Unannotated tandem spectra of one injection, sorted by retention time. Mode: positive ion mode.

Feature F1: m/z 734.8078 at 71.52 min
Mass: 717.8955, 717.0247, 715.9287, 650.9052, 646.8907, 370.4503, 367.3448, 356.4294, 195.1639, 184.1077, 183.1739, 181.1830, 169.1582, 167.1097
Intensity: 100, 38, 23, 3, 3, 5, 3, 4, 2, 10, 2, 2, 2, 2

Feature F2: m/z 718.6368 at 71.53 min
Mass: 701.7750, 700.8352, 700.0311, 683.9264, 683.0706, 660.7661, 577.7055, 521.8168, 371.3994, 370.4099, 369.4106, 351.2912, 298.3061, 184.0339
Intensity: 42, 30, 19, 5, 4, 7, 46, 4, 64, 100, 42, 11, 3, 7

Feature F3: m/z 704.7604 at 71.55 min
Mass: 687.8166, 686.8396, 685.9833, 675.9030, 674.9177, 673.8560, 669.7850, 668.8339, 579.4506, 368.3854, 340.3721, 326.3436, 284.2922, 184.0291
Intensity: 100, 79, 17, 13, 11, 12, 14, 9, 14, 9, 43, 18, 19, 17

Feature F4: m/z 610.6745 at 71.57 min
Mass: 592.8392, 591.9402
Intensity: 8, 100

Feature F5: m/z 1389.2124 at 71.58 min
Mass: 1373.5916, 1359.4811, 792.8926, 791.9669, 791.0088, 785.7354, 784.8413, 782.9445, 780.8821, 778.7124, 764.8911, 763.9897, 756.8904, 755.9083
Intensity: 97, 27, 34, 26, 25, 36, 78, 32, 23, 23, 100, 31, 26, 19

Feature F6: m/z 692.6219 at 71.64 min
Mass: 675.7656, 674.6259, 657.2973, 646.7050, 634.6748, 632.8563, 604.7945, 577.6666, 380.4623, 371.3709, 370.3922, 369.4112, 356.4221, 325.3612
Intensity: 100, 31, 3, 5, 3, 4, 3, 2, 4, 28, 52, 22, 14, 3

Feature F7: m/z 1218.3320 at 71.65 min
Mass: 610.6754, 609.6720, 608.6683, 591.6584, 590.6589, 353.3955, 352.3917, 297.3341, 296.3305
Intensity: 51, 100, 49, 2, 1, 1, 2, 1, 2

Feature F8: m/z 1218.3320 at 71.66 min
Mass: 611.5242, 610.7628, 609.8054, 608.8607, 591.8184
Intensity: 2, 51, 100, 50, 1

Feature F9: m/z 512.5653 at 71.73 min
Mass: 507.0487, 366.7863, 358.3939, 357.3908, 356.3878, 340.3834, 339.3806, 338.3777, 283.2627, 256.2632, 250.1672, 249.1675, 201.8698, 133.0851
Intensity: 2, 2, 100, 95, 19, 9, 5, 2, 5, 4, 2, 3, 2, 3

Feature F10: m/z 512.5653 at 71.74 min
Mass: 495.4584, 359.0744, 358.3870, 357.4246
Intensity: 2, 5, 100, 95

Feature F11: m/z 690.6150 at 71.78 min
Mass: 661.7359, 651.1805, 636.0276, 581.1664, 552.8217, 385.7538, 337.3613, 272.9561, 184.0719, 125.1314, 111.1168, 109.1007, 97.1007, 95.0854
Intensity: 100, 47, 40, 44, 45, 47, 41, 41, 46, 47, 67, 66, 64, 54

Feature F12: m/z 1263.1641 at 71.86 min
Mass: 1245.4307, 1233.0253, 1204.4965, 1147.6234, 917.0514, 680.7964, 680.1107, 666.6135, 658.7764, 654.6099, 653.5777, 652.7166, 638.5993, 624.7050
Intensity: 68, 10, 10, 7, 7, 44, 9, 9, 7, 12, 22, 100, 57, 9

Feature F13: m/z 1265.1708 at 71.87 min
Mass: 1247.3788, 1233.3018, 1207.3845, 1205.3066, 680.7360, 678.6857, 666.7905, 660.7259, 654.6938, 653.6755, 652.6711, 639.6163, 638.5974, 636.6697
Intensity: 82, 12, 15, 11, 21, 12, 12, 20, 22, 40, 31, 10, 100, 12

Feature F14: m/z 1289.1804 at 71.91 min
Mass: 1272.3754, 1230.2008, 1091.0062, 726.5778, 683.8011, 682.6748, 681.7744, 680.7880, 679.7574, 678.8097, 667.7033, 653.9477, 652.7999, 638.6934
Intensity: 67, 29, 26, 25, 20, 29, 100, 70, 35, 37, 25, 34, 36, 42

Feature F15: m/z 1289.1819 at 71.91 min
Mass: 1272.2969, 1271.4067, 1231.3782, 905.0245, 725.6268, 708.6539, 682.8209, 681.7322, 680.6088, 669.6095, 666.7438, 653.8656, 652.7908, 638.7225
Intensity: 24, 49, 18, 27, 23, 27, 62, 28, 100, 17, 43, 30, 43, 27

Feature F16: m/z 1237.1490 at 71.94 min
Mass: 1220.5881, 1219.3138, 1205.5767, 1190.8851, 1179.3359, 1177.2695, 1175.6451, 1149.4762, 653.7087, 652.7401, 638.8306, 624.6889, 610.7324, 512.9041
Intensity: 18, 100, 12, 14, 20, 20, 12, 12, 11, 23, 27, 17, 27, 15

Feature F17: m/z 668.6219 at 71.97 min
Mass: 585.3998, 553.6693, 370.3542, 365.9446, 328.7487, 311.2974, 200.2019, 200.0513, 192.0838, 182.1749, 93.9860
Intensity: 71, 72, 100, 72, 76, 93, 84, 76, 67, 69, 64

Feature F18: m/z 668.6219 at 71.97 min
Mass: 651.8040, 650.9080, 650.2363, 633.6393, 632.5746, 610.7203, 569.1653, 482.3944, 422.4185, 387.8266, 371.4198, 370.3859, 369.3766, 283.3191
Intensity: 10, 19, 8, 3, 5, 6, 3, 2, 2, 2, 62, 100, 36, 6

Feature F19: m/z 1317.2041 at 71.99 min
Mass: 1299.5577, 736.8340, 734.8395, 712.8231, 710.7393, 709.7269, 708.8126, 706.6812, 694.7394, 692.7999, 682.7623, 681.7391, 680.7731, 666.7539
Intensity: 22, 36, 10, 9, 11, 8, 73, 7, 15, 7, 8, 10, 100, 6

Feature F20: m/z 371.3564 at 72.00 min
Mass: 289.3388, 288.3023, 275.3260, 261.3232, 260.2760, 259.2769, 258.3116, 245.2760, 244.2342, 234.2675, 204.2389, 190.2181, 161.1272, 149.1777
Intensity: 67, 54, 65, 63, 72, 72, 53, 84, 100, 51, 72, 43, 43, 47

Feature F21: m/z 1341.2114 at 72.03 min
Mass: 1323.3265, 1101.4677, 766.8479, 765.8959, 764.8247, 750.8866, 738.7245, 737.7745, 737.1042, 736.3273, 734.8680, 730.8039, 714.6345, 708.8246
Intensity: 73, 19, 35, 60, 54, 22, 67, 100, 37, 80, 95, 36, 50, 24

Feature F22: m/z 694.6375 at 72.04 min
Mass: 677.7525, 676.8185, 675.9160, 658.5459, 618.7030, 596.7447, 576.6062, 566.7213, 371.4261, 370.4372, 369.3784, 358.4059, 327.3044, 325.3271
Intensity: 45, 34, 5, 3, 3, 4, 4, 4, 55, 100, 44, 4, 10, 3

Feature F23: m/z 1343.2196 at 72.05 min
Mass: 1324.9545, 766.6754, 740.7230, 738.8593, 737.7740, 736.7410, 736.0503, 734.7988, 732.7501, 722.7322, 709.7445, 708.6943, 706.7620, 680.6982
Intensity: 4, 3, 3, 5, 6, 100, 7, 14, 3, 8, 2, 34, 4, 2

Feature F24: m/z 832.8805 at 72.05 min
Mass: 814.8835, 758.8397, 538.5859, 311.2892, 267.2686, 243.1752, 186.0780, 185.0768, 184.0728, 123.1164, 111.1158, 109.1011, 97.1014, 95.0853
Intensity: 6, 6, 2, 2, 5, 3, 2, 7, 100, 4, 2, 4, 3, 4

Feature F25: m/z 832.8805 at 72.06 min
Mass: 815.9878, 815.0305, 814.1740, 800.8000, 798.6642, 797.9835, 797.1290, 779.9738, 774.8408, 773.1600, 758.9692, 691.7281, 355.0616, 184.0323
Intensity: 31, 32, 4, 2, 4, 100, 5, 11, 3, 2, 7, 2, 5, 4

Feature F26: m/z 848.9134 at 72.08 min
Mass: 831.9420, 830.9512, 813.9899, 813.0687, 796.0271, 790.9681, 788.8020, 772.9517, 682.9242, 603.5599, 577.6196, 575.5594, 551.5819, 549.5726
Intensity: 100, 64, 42, 6, 11, 6, 7, 8, 8, 17, 57, 97, 34, 60

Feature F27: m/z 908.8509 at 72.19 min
Mass: 891.9623, 635.6588, 634.6638, 633.6901, 609.6506, 608.6442, 607.6403, 606.6801, 605.6998, 581.6372, 580.6665, 579.6360, 578.6161, 552.6096
Intensity: 13, 23, 18, 5, 35, 34, 100, 83, 25, 11, 10, 16, 11, 5

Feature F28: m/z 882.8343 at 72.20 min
Mass: 864.9894, 864.0620, 609.6576, 608.6784, 607.6817, 582.2874, 581.6205, 580.6866, 579.6891, 553.6312, 552.6227, 551.6258
Intensity: 3, 2, 39, 33, 8, 5, 100, 98, 30, 4, 4, 1

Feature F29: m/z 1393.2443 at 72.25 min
Mass: 1377.6522, 1376.4202, 1334.6503, 1306.4663, 791.8489, 790.9982, 789.9257, 784.9169, 782.9697, 769.9791, 768.5668, 767.7126, 766.7443, 765.8364
Intensity: 22, 98, 24, 24, 100, 59, 31, 37, 37, 24, 25, 82, 100, 95

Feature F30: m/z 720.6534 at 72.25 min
Mass: 683.0462, 647.4100, 579.5203, 551.2487, 430.1000, 395.7572, 356.3879, 351.2296, 338.3770, 300.3264, 298.3092, 184.0727, 97.1007, 96.0961
Intensity: 4, 3, 4, 4, 3, 4, 17, 8, 14, 15, 4, 100, 5, 4

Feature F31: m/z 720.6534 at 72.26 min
Mass: 703.7949, 702.8564, 701.8696, 685.7893, 605.6133, 590.8193, 579.6055, 371.3978, 370.3737, 369.3907, 356.4357, 353.3918, 351.2797, 300.3127
Intensity: 50, 20, 5, 5, 5, 4, 5, 67, 100, 46, 10, 8, 9, 8

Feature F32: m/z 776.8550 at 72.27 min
Mass: 759.9275, 759.0396, 758.1025, 718.7953, 650.8746, 591.6802, 534.6617, 520.7447, 392.3384, 385.3158, 370.3543, 356.4388, 184.1301, 169.1583
Intensity: 100, 33, 7, 1, 2, 2, 1, 3, 8, 3, 6, 4, 2, 2

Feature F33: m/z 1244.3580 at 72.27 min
Mass: 636.6998, 618.6887, 608.6683, 590.6581, 356.3874, 352.3923, 338.3775, 328.3582, 324.3611, 300.3245, 296.3300
Intensity: 100, 8, 96, 8, 2, 21, 1, 2, 11, 1, 11

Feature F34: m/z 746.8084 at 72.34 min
Mass: 746.8106, 605.5502, 340.3553, 284.2950, 184.0728, 151.1471, 137.1327, 124.9995, 123.1164, 111.1164, 109.1010, 106.8928, 97.1010, 95.0856
Intensity: 53, 4, 5, 2, 100, 2, 2, 3, 5, 3, 4, 2, 3, 3

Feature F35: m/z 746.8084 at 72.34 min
Mass: 729.8687, 728.8500, 717.9390, 716.9985, 711.8845, 710.9028, 686.8434, 605.6873, 547.4333, 379.3840, 371.4071, 369.4005, 340.3930, 184.0703
Intensity: 96, 91, 9, 7, 10, 9, 6, 100, 8, 7, 10, 8, 16, 39

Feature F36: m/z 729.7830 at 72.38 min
Mass: 713.8230, 712.7847, 711.8621, 710.9735, 702.9070, 673.8623, 659.8207, 645.8071, 603.7241, 533.5568, 519.6938, 505.6599, 463.5576, 460.5522
Intensity: 9, 11, 100, 11, 46, 11, 9, 9, 9, 11, 11, 10, 11, 21

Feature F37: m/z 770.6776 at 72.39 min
Mass: 753.8359, 752.9430, 751.9613, 712.8846, 640.5156, 639.8311, 638.8384, 637.8915, 636.8485, 629.6689, 627.7120, 574.6680, 558.7592, 369.3817
Intensity: 9, 28, 12, 2, 3, 85, 100, 29, 4, 15, 2, 5, 3, 19

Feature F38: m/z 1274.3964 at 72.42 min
Mass: 638.7067, 637.7036, 636.7000, 620.6964, 619.6927, 618.6899, 356.3878, 354.3995, 353.3963, 352.3925, 328.3571, 326.3678, 325.3650, 324.3613
Intensity: 51, 100, 48, 4, 9, 4, 1, 2, 8, 11, 1, 1, 8, 11

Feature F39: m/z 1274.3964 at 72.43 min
Mass: 1274.3978, 639.6071, 638.7452, 637.8067, 636.8585, 619.8158
Intensity: 1, 3, 50, 100, 52, 1

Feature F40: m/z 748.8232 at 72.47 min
Mass: 748.8267, 730.8152, 381.2738, 356.3877, 328.3550, 300.3250, 296.3293, 282.3151, 272.2939, 268.2989, 244.2626, 184.0727, 111.1162, 97.1006
Intensity: 100, 4, 2, 10, 2, 18, 4, 2, 13, 3, 4, 39, 1, 1

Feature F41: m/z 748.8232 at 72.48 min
Mass: 731.8948, 730.8853, 714.7460, 713.8572, 712.8871, 607.6455, 492.7346, 385.2558, 381.3464, 364.3451, 356.4402, 338.3947, 300.3630, 184.0701
Intensity: 80, 52, 2, 5, 2, 5, 2, 7, 100, 14, 17, 3, 22, 11

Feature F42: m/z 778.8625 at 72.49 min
Mass: 761.8850, 761.0057, 760.2026, 743.7245, 680.8466, 637.6967, 409.2973, 408.3806, 392.3158, 387.3343, 372.4015, 371.3711, 370.4490, 356.4310
Intensity: 100, 23, 8, 9, 2, 3, 4, 4, 13, 5, 4, 4, 2, 7

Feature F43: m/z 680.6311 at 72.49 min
Mass: 590.6562, 582.5950, 520.5794, 492.5485, 367.4086, 366.4068, 357.3902, 356.3877, 339.3800, 338.3768, 310.3466, 296.3301, 282.3141, 268.2993
Intensity: 29, 31, 34, 100, 16, 22, 54, 44, 19, 30, 15, 22, 32, 11

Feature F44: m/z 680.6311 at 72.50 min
Mass: 663.7617, 662.8326, 662.1318, 624.5279, 606.7610, 590.7548, 576.7083, 522.7842, 521.7019, 520.7099, 400.4463, 369.3414, 357.3872, 324.3658
Intensity: 33, 68, 23, 17, 14, 100, 11, 14, 17, 48, 19, 52, 28, 11

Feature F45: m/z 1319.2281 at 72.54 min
Mass: 1302.4335, 1260.1860, 1223.2885, 1218.7823, 992.0454, 960.0212, 737.8319, 736.7919, 709.7115, 708.8151, 694.6892, 692.6704, 682.0282, 680.8037
Intensity: 37, 14, 11, 12, 17, 15, 100, 98, 85, 49, 16, 20, 13, 17

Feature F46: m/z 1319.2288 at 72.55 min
Mass: 1302.2151, 1301.2716, 738.0215, 736.8085, 722.7625, 714.7517, 711.6802, 710.7395, 709.8181, 708.7565, 696.8206, 694.7737, 692.7447, 680.7491
Intensity: 6, 17, 7, 100, 5, 9, 5, 9, 11, 67, 5, 8, 14, 18

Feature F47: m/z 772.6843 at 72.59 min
Mass: 755.7820, 754.9418, 753.9722, 744.9685, 715.9438, 687.9292, 631.7274, 589.8081, 575.7327, 547.7184, 533.7092, 519.6885, 518.6643, 370.3932
Intensity: 27, 100, 66, 27, 14, 13, 22, 13, 13, 14, 12, 13, 16, 16

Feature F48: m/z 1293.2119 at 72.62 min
Mass: 1276.5337, 1234.3938, 1220.4812, 1111.0096, 1082.2637, 1041.9020, 1040.2943, 745.7891, 711.6109, 709.7927, 696.7008, 682.0759, 667.9576, 666.7777
Intensity: 76, 53, 39, 24, 25, 56, 53, 36, 26, 26, 42, 26, 41, 100

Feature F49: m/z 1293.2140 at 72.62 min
Mass: 1275.3716, 1041.8290, 1040.0492, 710.8811, 709.4976, 684.6340, 682.7163, 681.6201, 680.8020, 668.5859, 667.7532, 666.7698, 639.7440, 638.7289
Intensity: 76, 63, 31, 41, 100, 22, 29, 58, 36, 31, 46, 89, 24, 21

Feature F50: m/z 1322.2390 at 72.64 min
Mass: 1304.4100, 1262.6174, 1082.1414, 1041.2274, 739.9498, 737.8104, 736.7094, 710.6182, 708.9229, 696.6293, 695.7128, 694.7115, 680.8256, 653.5464
Intensity: 58, 18, 20, 10, 27, 51, 20, 17, 8, 9, 96, 100, 14, 8

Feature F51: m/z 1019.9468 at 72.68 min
Mass: 1002.1382, 757.7878, 743.8324, 737.8375, 731.8135, 723.7948, 717.8754, 703.7585, 697.8344, 689.7671, 663.8178, 651.7277, 649.7004, 369.4111
Intensity: 28, 11, 14, 44, 25, 15, 14, 15, 18, 31, 11, 56, 23, 100

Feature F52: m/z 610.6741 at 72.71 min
Mass: 592.9297, 591.8875
Intensity: 9, 100

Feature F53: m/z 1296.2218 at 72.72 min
Mass: 1278.3071, 1236.2543, 1084.1536, 1044.0112, 1043.0951, 737.8821, 736.8386, 735.8181, 713.7588, 709.8550, 708.9011, 695.7974, 693.5814, 668.5059
Intensity: 100, 26, 26, 31, 22, 25, 38, 47, 21, 26, 24, 18, 18, 27

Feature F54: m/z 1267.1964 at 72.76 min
Mass: 1250.4449, 1249.5151, 1237.0649, 1209.4873, 1207.3888, 1190.7581, 1092.4033, 694.8699, 680.7695, 666.6918, 664.5726, 640.6835, 639.7245, 638.5920
Intensity: 28, 100, 34, 19, 28, 21, 19, 26, 36, 39, 24, 28, 70, 92

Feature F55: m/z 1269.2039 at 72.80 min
Mass: 1251.3260, 1237.2581, 1233.4080, 1209.3837, 1085.3938, 930.9437, 708.8339, 695.0298, 692.7507, 681.6691, 680.6705, 666.6517, 664.8597, 580.6962
Intensity: 97, 35, 17, 18, 19, 20, 52, 39, 61, 21, 100, 48, 39, 18

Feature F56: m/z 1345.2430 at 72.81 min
Mass: 1328.4607, 1286.4844, 762.9875, 741.8487, 737.7925, 736.7749, 735.8799, 734.8875, 720.8553, 710.7847, 709.7761, 708.8362, 695.8005, 694.8360
Intensity: 65, 15, 12, 13, 74, 100, 62, 44, 14, 13, 19, 23, 23, 29

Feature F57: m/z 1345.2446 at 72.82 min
Mass: 1327.8309, 1327.0861, 766.8643, 762.8762, 740.9293, 738.7405, 737.7284, 736.7282, 734.7759, 722.7581, 710.7979, 709.7539, 708.8667, 694.7587
Intensity: 20, 34, 10, 12, 11, 20, 14, 100, 62, 13, 11, 13, 39, 16

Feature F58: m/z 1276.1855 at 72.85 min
Mass: 1259.4314, 1258.4789, 1244.3571, 1241.3108, 1223.3170, 1216.3497, 695.8730, 667.6599, 666.7361, 640.8817, 639.8381, 638.8029, 637.9144, 636.8296
Intensity: 25, 75, 15, 18, 13, 20, 14, 45, 41, 21, 100, 88, 60, 24

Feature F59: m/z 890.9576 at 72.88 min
Mass: 874.0553, 872.9985, 856.1096, 855.1383, 838.1289, 830.9659, 624.9182, 606.8058, 605.7941, 593.7523, 591.7254, 589.7225, 577.5267, 567.8037
Intensity: 100, 61, 49, 5, 10, 4, 4, 6, 8, 5, 23, 8, 8, 5

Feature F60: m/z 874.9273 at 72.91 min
Mass: 856.9352, 855.9382, 538.5909, 268.2948, 186.0771, 185.0766, 184.0729, 124.9996, 123.1170, 121.1006, 111.1171, 109.1009, 98.9845, 95.0854
Intensity: 3, 2, 4, 1, 1, 7, 100, 6, 3, 1, 2, 5, 1, 6

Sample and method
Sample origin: Homo sapiens
Acquired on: LTQ Orbitrap Velos
Study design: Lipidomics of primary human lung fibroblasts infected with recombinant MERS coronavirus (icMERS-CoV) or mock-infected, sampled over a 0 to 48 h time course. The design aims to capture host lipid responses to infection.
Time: 24 h
Treatment: mock infection (control)
Method: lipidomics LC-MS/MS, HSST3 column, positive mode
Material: primary lung fibroblasts
Data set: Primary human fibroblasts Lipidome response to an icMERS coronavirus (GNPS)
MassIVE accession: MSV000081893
